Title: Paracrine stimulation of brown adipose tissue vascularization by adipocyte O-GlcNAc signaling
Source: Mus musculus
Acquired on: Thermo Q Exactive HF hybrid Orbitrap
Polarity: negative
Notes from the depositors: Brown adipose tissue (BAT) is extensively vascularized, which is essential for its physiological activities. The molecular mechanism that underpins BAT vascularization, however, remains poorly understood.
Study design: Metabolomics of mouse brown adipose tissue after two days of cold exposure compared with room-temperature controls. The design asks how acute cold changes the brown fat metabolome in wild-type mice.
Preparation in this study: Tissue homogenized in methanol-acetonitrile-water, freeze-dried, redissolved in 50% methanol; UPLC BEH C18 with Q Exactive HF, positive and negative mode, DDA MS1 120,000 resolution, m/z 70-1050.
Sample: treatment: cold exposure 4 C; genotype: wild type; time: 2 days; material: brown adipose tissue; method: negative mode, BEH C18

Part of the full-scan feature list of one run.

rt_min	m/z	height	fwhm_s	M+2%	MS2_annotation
9.87	566.3465	1.6e6	2	-	LPC 18:1, C26H52NO7P [M+HCOO]-
9.88	608.3179	3.8e5	4	-
9.89	540.3300	2.1e7	3	4
9.89	395.2202	1.6e6	4	4	C23H32NaO4-
9.89	460.2830	7.5e5	3	-
9.89	315.2332	5.1e5	3	-
9.90	327.2328	2.5e8	3	3	C22H31O2-
9.90	81.8096	2.5e6	3	-
9.90	283.2429	2.0e6	3	-	C21H31-
9.90	655.4740	1.9e6	2	11	C44H63O4-
9.90	526.2930	1.1e6	3	-	LPE 22:5, C27H46NO7P [M-H]-
9.90	81.8104	7.4e5	2	-
9.90	82.0605	6.6e5	3	-
9.90	326.8337	5.5e5	2	-
9.90	327.6357	5.4e5	3	-
9.90	822.5671	4.2e5	3	-
9.91	452.2782	1.4e7	3	3	LPE 16:0, C21H44NO7P [M-H]-
9.91	363.2095	6.3e5	3	35
9.92	399.2752	3.6e5	2	-
9.93	463.2828	2.2e7	3	3	C23H44O7P-
9.94	75.8095	1.2e6	2	-
9.95	439.2074	4.8e5	2	-
9.96	303.2327	2.9e8	3	2	C20H32O2 [M-H]-
9.96	371.2202	4.2e6	3	2
9.96	75.8096	3.0e6	3	-
9.96	607.4727	1.2e6	2	-	C40H63O4-
9.96	75.8102	7.8e5	3	-
9.96	76.0604	7.2e5	3	-
9.96	339.2091	5.1e5	3	37
9.96	304.2258	4.5e5	2	-
9.96	629.4563	3.9e5	2	-
9.96	303.5921	3.7e5	2	-
9.97	339.2327	8.0e5	2	-
9.97	302.8741	6.9e5	2	-
9.97	303.5889	6.2e5	3	-
9.97	634.3349	5.9e5	3	-
9.98	566.3466	1.1e7	3	5	LPC 18:1, C26H52NO7P [M+HCOO]-
9.98	299.2591	4.4e6	2	-	C18H35O3-
9.98	100.9336	5.1e5	25	-
9.99	478.2937	8.3e7	3	3	LPE 18:1, C23H46NO7P [M-H]-
